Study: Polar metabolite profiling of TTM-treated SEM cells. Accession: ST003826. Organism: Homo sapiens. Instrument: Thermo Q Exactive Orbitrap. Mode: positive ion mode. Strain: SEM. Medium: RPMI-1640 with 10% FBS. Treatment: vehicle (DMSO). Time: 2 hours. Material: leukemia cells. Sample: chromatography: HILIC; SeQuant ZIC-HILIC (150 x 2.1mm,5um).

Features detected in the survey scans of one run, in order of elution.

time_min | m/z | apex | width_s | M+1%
9.52 | 110.072 | 4.2e5 | 48 | -
9.52 | 85.029 | 3.6e5 | 14 | -
9.52 | 558.168 | 2.0e5 | 17 | -
9.52 | 95.061 | 1.7e5 | 69 | -
9.52 | 172.080 | 1.7e5 | 15 | -
9.52 | 127.039 | 1.6e5 | 18 | -
9.52 | 80.050 | 1.5e5 | 8 | -
9.52 | 399.131 | 1.5e5 | 12 | -
9.52 | 155.107 | 1.3e5 | 46 | -
9.54 | 149.058 | 8.7e5 | 13 | -
9.54 | 401.141 | 3.8e5 | 15 | -
9.54 | 250.052 | 1.8e5 | 46 | -
9.54 | 199.072 | 1.6e5 | 14 | -
9.56 | 131.034 | 5.6e5 | 13 | -
9.56 | 164.056 | 4.4e5 | 31 | -
9.56 | 194.085 | 3.8e5 | 36 | -
9.56 | 538.137 | 3.3e5 | 14 | -
9.56 | 115.039 | 3.2e5 | 18 | -
9.56 | 516.155 | 2.9e5 | 18 | -
9.56 | 123.100 | 2.7e5 | 99 | -
9.56 | 272.145 | 2.4e5 | 46 | -
9.56 | 153.071 | 1.7e5 | 12 | -
9.56 | 424.146 | 1.5e5 | 46 | -
9.56 | 246.062 | 1.4e5 | 22 | -
9.56 | 158.045 | 1.2e5 | 23 | -
9.56 | 117.066 | 1.2e5 | 7 | -
9.56 | 353.126 | 1.2e5 | 14 | -
9.58 | 110.057 | 4.8e5 | 12 | -
9.58 | 203.067 | 4.4e5 | 29 | -
9.58 | 119.090 | 2.7e5 | 129 | -
9.58 | 236.114 | 2.6e5 | 21 | -
9.58 | 130.057 | 2.1e5 | 12 | -
9.58 | 363.188 | 1.9e5 | 10 | -
9.58 | 322.018 | 1.6e5 | 15 | -
9.58 | 316.066 | 1.5e5 | 17 | -
9.58 | 99.056 | 1.2e5 | 9 | -
9.60 | 395.162 | 6.8e5 | 15 | -
9.60 | 427.108 | 5.6e5 | 13 | -
9.60 | 339.109 | 3.8e5 | 20 | -
9.60 | 263.050 | 3.6e5 | 13 | -
9.60 | 184.090 | 3.6e5 | 22 | -
9.60 | 156.043 | 3.5e5 | 29 | -
9.60 | 284.033 | 2.9e5 | 16 | -
9.60 | 157.081 | 2.7e5 | 59 | -
9.60 | 184.057 | 2.2e5 | 15 | -
9.60 | 148.048 | 2.1e5 | 12 | -
9.60 | 247.141 | 2.0e5 | 13 | -
9.60 | 277.056 | 1.8e5 | 14 | -
9.60 | 312.093 | 1.6e5 | 21 | -
9.60 | 152.035 | 1.2e5 | 7 | -
9.60 | 123.092 | 1.1e5 | 9 | -
9.62 | 113.071 | 2.9e5 | 10 | -
9.62 | 391.176 | 2.8e5 | 16 | -
9.62 | 298.098 | 2.7e5 | 28 | -
9.62 | 146.166 | 1.9e5 | 24 | -
9.62 | 112.095 | 1.8e5 | 15 | -
9.62 | 117.114 | 1.5e5 | 12 | -
9.62 | 187.081 | 1.4e5 | 10 | -
9.64 | 286.069 | 1.1e5 | 12 | -
9.66 | 136.064 | 3.4e5 | 8 | -
9.66 | 158.082 | 1.3e5 | 17 | -
9.70 | 710.120 | 6.6e5 | 17 | 32
9.70 | 329.128 | 5.1e5 | 25 | -
9.70 | 691.141 | 4.3e5 | 16 | -
9.70 | 543.028 | 3.3e5 | 16 | -
9.70 | 530.057 | 2.5e5 | 20 | -
9.70 | 198.149 | 1.5e5 | 14 | -
9.70 | 713.123 | 1.4e5 | 8 | -
9.71 | 139.056 | 8.1e5 | 12 | -
9.73 | 88.040 | 6.5e5 | 22 | -
9.73 | 273.073 | 3.4e5 | 20 | -
9.73 | 563.124 | 2.9e5 | 12 | -
9.73 | 192.051 | 2.4e5 | 21 | -
9.73 | 376.028 | 2.2e5 | 14 | -
9.75 | 274.069 | 3.5e5 | 15 | -
9.75 | 100.076 | 1.8e5 | 8 | -
9.75 | 371.110 | 1.5e5 | 7 | -
9.77 | 306.076 | 8.5e5 | 13 | -
9.77 | 315.081 | 3.6e5 | 15 | -
9.77 | 355.012 | 2.3e5 | 9 | -
9.77 | 239.067 | 2.0e5 | 18 | -
9.77 | 449.339 | 1.9e5 | 82 | -
9.77 | 294.055 | 1.7e5 | 10 | -
9.77 | 315.120 | 1.4e5 | 24 | -
9.77 | 414.125 | 1.3e5 | 12 | -
9.77 | 400.088 | 1.2e5 | 12 | -
9.79 | 98.984 | 4.7e5 | 22 | -
9.79 | 182.045 | 2.4e5 | 101 | -
9.79 | 426.126 | 1.7e5 | 9 | -
9.79 | 157.134 | 1.5e5 | 17 | -
9.79 | 337.125 | 1.4e5 | 7 | -
9.79 | 391.136 | 1.4e5 | 7 | -
9.79 | 215.103 | 1.3e5 | 10 | -
9.79 | 377.120 | 1.2e5 | 16 | -
9.81 | 185.071 | 8.7e5 | 38 | -
9.81 | 222.030 | 6.0e5 | 31 | -
9.81 | 234.078 | 4.6e5 | 20 | -
9.81 | 164.092 | 2.0e5 | 51 | -
9.81 | 349.125 | 1.7e5 | 31 | -
9.81 | 173.056 | 1.7e5 | 9 | -
9.81 | 309.080 | 1.6e5 | 15 | -
9.81 | 224.056 | 1.6e5 | 12 | -
9.81 | 271.104 | 1.4e5 | 12 | -
9.81 | 264.072 | 1.3e5 | 17 | -
9.83 | 310.114 | 6.9e5 | 37 | -
9.83 | 174.077 | 5.3e5 | 40 | -
9.83 | 154.050 | 3.1e5 | 39 | -
9.83 | 201.059 | 2.1e5 | 52 | -
9.83 | 336.141 | 1.8e5 | 16 | -
9.83 | 284.098 | 1.3e5 | 10 | -
9.83 | 128.144 | 1.2e5 | 12 | -
9.85 | 489.117 | 8.0e5 | 14 | 28
9.85 | 161.129 | 6.0e5 | 23 | -
9.85 | 173.021 | 4.7e5 | 13 | -
9.85 | 370.136 | 4.0e5 | 18 | -
9.85 | 214.035 | 3.6e5 | 16 | -
9.85 | 284.077 | 3.3e5 | 16 | -
9.85 | 210.061 | 2.4e5 | 12 | -
9.85 | 361.125 | 1.9e5 | 31 | -
9.85 | 153.103 | 1.9e5 | 28 | -
9.85 | 434.130 | 1.9e5 | 15 | -
9.85 | 203.104 | 1.7e5 | 9 | -
9.85 | 169.098 | 1.5e5 | 24 | -
9.85 | 420.066 | 1.4e5 | 12 | -
9.85 | 321.130 | 1.3e5 | 12 | -
9.85 | 299.077 | 1.3e5 | 15 | -
9.85 | 123.081 | 1.2e5 | 8 | -
9.85 | 420.320 | 1.1e5 | 10 | -
9.87 | 286.104 | 5.0e5 | 14 | -
9.87 | 611.104 | 3.6e5 | 15 | -
9.87 | 450.020 | 3.2e5 | 16 | -
9.87 | 404.120 | 2.9e5 | 29 | -
9.87 | 254.067 | 2.3e5 | 31 | -
9.87 | 366.084 | 2.2e5 | 15 | -
9.87 | 86.097 | 2.1e5 | 37 | -
9.87 | 448.050 | 2.0e5 | 14 | -
9.87 | 95.061 | 1.8e5 | 43 | -
9.87 | 140.011 | 1.6e5 | 14 | -
9.87 | 146.045 | 1.5e5 | 12 | -
9.87 | 193.009 | 1.4e5 | 20 | -
9.89 | 279.119 | 4.7e5 | 16 | -
9.89 | 269.077 | 3.3e5 | 13 | -
9.89 | 321.055 | 2.8e5 | 15 | -
9.89 | 379.108 | 2.5e5 | 17 | -
9.89 | 264.055 | 1.4e5 | 18 | -
9.89 | 386.109 | 1.3e5 | 12 | -
9.91 | 287.125 | 1.7e5 | 45 | -
9.91 | 166.027 | 1.7e5 | 31 | -
9.91 | 287.160 | 1.5e5 | 7 | -
9.95 | 147.092 | 1.5e5 | 12 | -
9.95 | 207.124 | 1.2e5 | 9 | -
9.96 | 277.151 | 5.1e5 | 14 | -
9.96 | 72.045 | 2.2e5 | 43 | -
9.96 | 433.147 | 1.8e5 | 16 | -
9.96 | 965.103 | 1.7e5 | 17 | -
9.96 | 116.107 | 1.6e5 | 273 | -
9.96 | 103.039 | 1.5e5 | 25 | -
9.96 | 316.114 | 1.4e5 | 10 | -
9.96 | 424.110 | 1.3e5 | 17 | -
9.96 | 163.076 | 1.2e5 | 15 | -
9.96 | 336.130 | 1.2e5 | 9 | -
9.96 | 143.082 | 1.1e5 | 14 | -
9.98 | 374.109 | 7.2e5 | 28 | -
9.98 | 245.114 | 5.5e5 | 15 | -
9.98 | 270.046 | 4.8e5 | 27 | -
9.98 | 360.141 | 3.1e5 | 39 | -
9.98 | 166.059 | 2.4e5 | 15 | -
9.98 | 625.117 | 2.4e5 | 16 | -
9.98 | 212.044 | 2.2e5 | 9 | -
9.98 | 396.066 | 2.0e5 | 16 | -
9.98 | 141.066 | 1.7e5 | 39 | -
9.98 | 296.132 | 1.6e5 | 51 | -
9.98 | 448.365 | 1.4e5 | 20 | -
9.98 | 150.027 | 1.1e5 | 13 | -
9.98 | 176.140 | 1.1e5 | 12 | -
9.98 | 419.131 | 9.5e4 | 7 | -
10.00 | 166.077 | 8.8e5 | 17 | -
10.00 | 359.062 | 6.3e5 | 17 | -
10.00 | 473.266 | 2.9e5 | 83 | -
10.00 | 377.160 | 2.6e5 | 14 | -
10.00 | 422.037 | 2.3e5 | 15 | -
10.00 | 227.067 | 1.8e5 | 32 | -
10.00 | 294.055 | 1.5e5 | 32 | -
10.00 | 436.110 | 1.3e5 | 9 | -
10.00 | 273.120 | 1.1e5 | 9 | -
10.02 | 74.024 | 2.2e5 | 40 | -
10.02 | 123.092 | 1.4e5 | 8 | -
10.02 | 813.138 | 1.3e5 | 13 | -
10.02 | 333.130 | 1.2e5 | 29 | -
10.04 | 138.055 | 7.4e5 | 20 | -
10.04 | 167.069 | 6.9e5 | 21 | -
10.04 | 394.136 | 5.6e5 | 32 | -
10.04 | 630.073 | 5.5e5 | 16 | -
10.04 | 339.121 | 4.9e5 | 16 | -
10.04 | 405.011 | 4.1e5 | 13 | -
10.04 | 117.114 | 3.8e5 | 17 | -
10.04 | 791.157 | 3.7e5 | 12 | -
10.04 | 192.068 | 2.5e5 | 20 | -
10.04 | 435.102 | 2.4e5 | 25 | -
10.04 | 757.091 | 1.9e5 | 13 | -
10.04 | 320.109 | 1.9e5 | 16 | -
10.04 | 371.110 | 1.6e5 | 58 | -
10.04 | 464.141 | 1.4e5 | 10 | -
10.04 | 399.055 | 1.3e5 | 10 | -
10.04 | 73.076 | 1.1e5 | 8 | -
10.04 | 313.104 | 1.0e5 | 10 | -
10.06 | 615.156 | 2.3e5 | 16 | -
10.06 | 244.049 | 2.2e5 | 17 | -
10.06 | 542.137 | 2.1e5 | 17 | -
10.06 | 576.179 | 1.9e5 | 21 | -
10.06 | 412.146 | 9.8e4 | 13 | -
10.08 | 324.060 | 1.8e5 | 13 | -
10.08 | 166.089 | 1.8e5 | 8 | -
10.08 | 252.138 | 1.7e5 | 53 | -
10.08 | 260.054 | 1.6e5 | 12 | -
10.08 | 269.049 | 1.6e5 | 12 | -
10.08 | 160.182 | 1.1e5 | 10 | -
10.10 | 144.175 | 1.8e5 | 93 | -
10.10 | 361.104 | 1.6e5 | 12 | -
10.10 | 207.098 | 1.6e5 | 12 | -
10.10 | 428.142 | 1.5e5 | 85 | -
10.10 | 157.098 | 1.2e5 | 16 | -
10.10 | 482.406 | 1.1e5 | 8 | -
10.10 | 146.166 | 1.1e5 | 9 | -
10.12 | 198.149 | 1.4e5 | 14 | -
10.12 | 214.100 | 1.3e5 | 10 | -
10.14 | 279.131 | 3.1e5 | 14 | -
10.14 | 122.072 | 3.0e5 | 21 | -
10.14 | 104.111 | 2.6e5 | 21 | -
10.14 | 188.092 | 9.8e4 | 10 | -
10.16 | 265.112 | 6.9e5 | 29 | -
10.16 | 196.082 | 4.4e5 | 27 | -
10.16 | 340.065 | 2.3e5 | 14 | -
10.16 | 276.120 | 1.7e5 | 28 | -
10.16 | 164.008 | 1.2e5 | 34 | -
10.18 | 179.036 | 1.5e5 | 12 | -
10.18 | 286.250 | 1.2e5 | 20 | -
10.18 | 147.092 | 1.2e5 | 8 | -
10.18 | 207.125 | 1.0e5 | 32 | -
10.19 | 233.066 | 4.3e5 | 16 | -
10.19 | 215.056 | 3.7e5 | 12 | -
10.19 | 343.115 | 1.4e5 | 13 | -
10.19 | 181.098 | 1.3e5 | 45 | -
10.19 | 356.099 | 1.1e5 | 15 | -
10.19 | 96.045 | 1.1e5 | 6 | -
10.19 | 412.110 | 1.1e5 | 14 | -
10.19 | 103.131 | 1.1e5 | 9 | -
10.21 | 191.067 | 4.0e5 | 22 | -
10.21 | 269.100 | 1.4e5 | 13 | -
10.21 | 173.056 | 1.3e5 | 39 | -
10.21 | 157.134 | 1.3e5 | 21 | -
10.21 | 315.120 | 1.1e5 | 12 | -
10.23 | 278.124 | 2.9e5 | 16 | -
10.23 | 229.083 | 1.8e5 | 31 | -
10.23 | 277.140 | 1.5e5 | 8 | -
10.23 | 187.072 | 1.4e5 | 10 | -
10.23 | 236.125 | 1.4e5 | 10 | -
10.23 | 453.184 | 1.4e5 | 9 | -
10.23 | 220.046 | 1.2e5 | 13 | -
10.23 | 356.131 | 1.2e5 | 8 | -
10.23 | 207.070 | 9.7e4 | 9 | -
10.25 | 312.130 | 7.7e5 | 15 | -
10.25 | 231.098 | 4.5e5 | 17 | -
10.25 | 352.106 | 3.0e5 | 17 | -
10.25 | 173.045 | 2.4e5 | 17 | -
10.25 | 171.186 | 2.3e5 | 245 | -
10.25 | 249.120 | 2.1e5 | 42 | -
10.25 | 367.096 | 1.9e5 | 23 | -
10.25 | 185.056 | 1.5e5 | 39 | -
10.25 | 305.028 | 1.5e5 | 14 | -
10.25 | 210.101 | 1.5e5 | 35 | -
10.25 | 291.120 | 1.4e5 | 21 | -
10.25 | 73.076 | 1.3e5 | 22 | -
10.25 | 241.032 | 1.3e5 | 7 | -
10.25 | 321.130 | 1.3e5 | 23 | -
10.25 | 536.167 | 1.2e5 | 14 | -
10.25 | 333.130 | 1.0e5 | 15 | -
10.27 | 289.054 | 5.8e5 | 14 | -
10.27 | 414.078 | 4.3e5 | 17 | -
10.27 | 441.272 | 2.7e5 | 152 | -
10.27 | 171.041 | 2.0e5 | 9 | -
10.27 | 327.083 | 1.9e5 | 24 | -
10.27 | 349.055 | 1.5e5 | 12 | -
10.27 | 436.060 | 1.4e5 | 12 | -
10.27 | 461.017 | 1.3e5 | 13 | -
10.27 | 336.130 | 1.1e5 | 17 | -
10.27 | 145.986 | 1.1e5 | 15 | -
10.27 | 326.088 | 1.0e5 | 13 | -
10.27 | 167.034 | 1.0e5 | 21 | -
10.27 | 227.103 | 9.3e4 | 12 | -
10.27 | 346.126 | 8.7e4 | 15 | -
10.29 | 235.093 | 2.9e5 | 23 | -
10.29 | 360.114 | 1.6e5 | 30 | -
10.29 | 379.136 | 1.4e5 | 12 | -
10.29 | 382.079 | 1.3e5 | 8 | -
10.29 | 419.131 | 1.3e5 | 20 | -
10.29 | 101.060 | 1.2e5 | 9 | -
10.29 | 449.142 | 8.8e4 | 13 | -
10.31 | 246.098 | 1.8e5 | 39 | -
10.31 | 217.033 | 1.7e5 | 13 | -
10.31 | 403.086 | 1.3e5 | 27 | -
10.31 | 461.142 | 1.1e5 | 10 | -
10.31 | 156.030 | 1.1e5 | 12 | -
10.31 | 401.120 | 8.7e4 | 6 | -
10.33 | 319.125 | 2.7e5 | 12 | -
10.33 | 315.083 | 2.4e5 | 15 | -
10.33 | 335.109 | 2.4e5 | 51 | -
10.33 | 323.118 | 1.4e5 | 45 | -
10.33 | 252.993 | 1.4e5 | 12 | -
10.35 | 131.118 | 9.0e5 | 44 | -
10.35 | 164.056 | 6.1e5 | 19 | -
10.35 | 326.109 | 5.5e5 | 53 | -
10.35 | 305.099 | 4.7e5 | 46 | -
10.35 | 221.078 | 3.1e5 | 23 | -
10.35 | 269.078 | 2.5e5 | 28 | -
10.35 | 386.072 | 1.9e5 | 31 | -
10.35 | 391.136 | 1.6e5 | 22 | -
10.35 | 116.144 | 1.4e5 | 47 | -
10.35 | 439.022 | 1.4e5 | 9 | -
10.35 | 349.125 | 1.3e5 | 29 | -
10.35 | 386.131 | 1.3e5 | 12 | -
10.35 | 269.107 | 1.3e5 | 36 | -
10.35 | 389.071 | 8.4e4 | 10 | -
10.37 | 242.067 | 5.0e5 | 59 | -
10.37 | 209.004 | 3.1e5 | 19 | -
10.37 | 480.137 | 2.8e5 | 31 | -
10.37 | 307.067 | 2.0e5 | 29 | -
10.37 | 365.070 | 1.9e5 | 27 | -
10.37 | 464.141 | 1.2e5 | 12 | -
10.37 | 140.035 | 1.2e5 | 22 | -
10.37 | 357.094 | 1.2e5 | 10 | -
10.37 | 305.049 | 1.1e5 | 10 | -
10.37 | 226.035 | 9.1e4 | 7 | -
10.39 | 345.082 | 1.1e5 | 20 | -
10.41 | 244.046 | 7.6e5 | 31 | -
10.41 | 352.125 | 7.2e5 | 38 | -
10.41 | 142.027 | 2.6e5 | 25 | -
10.41 | 115.087 | 1.2e5 | 16 | -
10.41 | 449.092 | 1.1e5 | 5 | -
10.43 | 329.049 | 1.1e5 | 15 | -
10.45 | 299.088 | 1.7e5 | 82 | -
10.45 | 341.219 | 9.4e4 | 14 | -
10.47 | 162.009 | 2.7e5 | 99 | -
10.47 | 117.066 | 1.5e5 | 30 | -
10.47 | 482.999 | 1.3e5 | 12 | -
10.47 | 74.060 | 1.0e5 | 24 | -
10.48 | 243.098 | 2.3e5 | 43 | -
10.48 | 213.124 | 2.2e5 | 60 | -
10.48 | 327.072 | 1.3e5 | 25 | -
10.48 | 301.054 | 1.2e5 | 17 | -
10.48 | 290.147 | 1.2e5 | 7 | -
10.48 | 207.062 | 1.2e5 | 6 | -
10.48 | 87.092 | 1.1e5 | 13 | -
10.48 | 268.093 | 1.0e5 | 17 | -
10.50 | 335.074 | 6.0e5 | 13 | -
10.50 | 391.088 | 3.2e5 | 23 | -
10.50 | 243.027 | 2.1e5 | 13 | -
10.50 | 431.082 | 1.9e5 | 16 | -
10.50 | 283.020 | 1.6e5 | 8 | -
10.50 | 151.087 | 9.2e4 | 8 | -
10.50 | 209.086 | 8.5e4 | 8 | -
10.54 | 150.998 | 2.4e5 | 14 | -
10.54 | 454.157 | 1.5e5 | 16 | -
10.54 | 297.193 | 1.3e5 | 35 | -
10.56 | 316.067 | 4.0e5 | 74 | -
10.56 | 218.067 | 3.3e5 | 79 | -
10.56 | 198.040 | 3.2e5 | 22 | -
10.56 | 365.120 | 3.1e5 | 30 | -
10.56 | 316.114 | 3.0e5 | 34 | -
10.56 | 295.125 | 2.8e5 | 19 | -
10.56 | 424.146 | 2.3e5 | 51 | -
10.56 | 312.072 | 2.0e5 | 94 | -
10.56 | 379.136 | 1.4e5 | 20 | -
10.56 | 374.121 | 1.3e5 | 9 | -
10.56 | 336.130 | 1.2e5 | 9 | -
10.56 | 406.136 | 1.1e5 | 21 | -
10.56 | 286.250 | 1.1e5 | 15 | -
10.56 | 401.120 | 1.1e5 | 13 | -
10.56 | 226.072 | 9.4e4 | 10 | -
10.58 | 246.062 | 6.0e5 | 41 | -
10.58 | 201.059 | 1.2e5 | 17 | -
10.58 | 203.067 | 1.2e5 | 27 | -
10.58 | 198.149 | 1.1e5 | 22 | -
10.58 | 252.138 | 1.1e5 | 21 | -
10.60 | 172.061 | 8.2e5 | 17 | -
10.60 | 275.038 | 2.1e5 | 14 | -
10.60 | 431.131 | 1.9e5 | 57 | -
10.60 | 208.046 | 1.7e5 | 19 | -
10.60 | 377.120 | 1.4e5 | 60 | -
10.60 | 273.109 | 1.3e5 | 29 | -
10.60 | 306.119 | 1.1e5 | 6 | -
10.60 | 226.035 | 9.3e4 | 6 | -
10.62 | 324.060 | 2.8e5 | 14 | -
10.62 | 201.051 | 2.1e5 | 31 | -
10.62 | 354.140 | 1.9e5 | 50 | -
10.62 | 223.075 | 1.4e5 | 17 | -
10.62 | 391.136 | 1.3e5 | 7 | -
10.62 | 367.136 | 1.2e5 | 7 | -
10.62 | 401.071 | 1.2e5 | 13 | -
10.62 | 384.094 | 1.1e5 | 34 | -
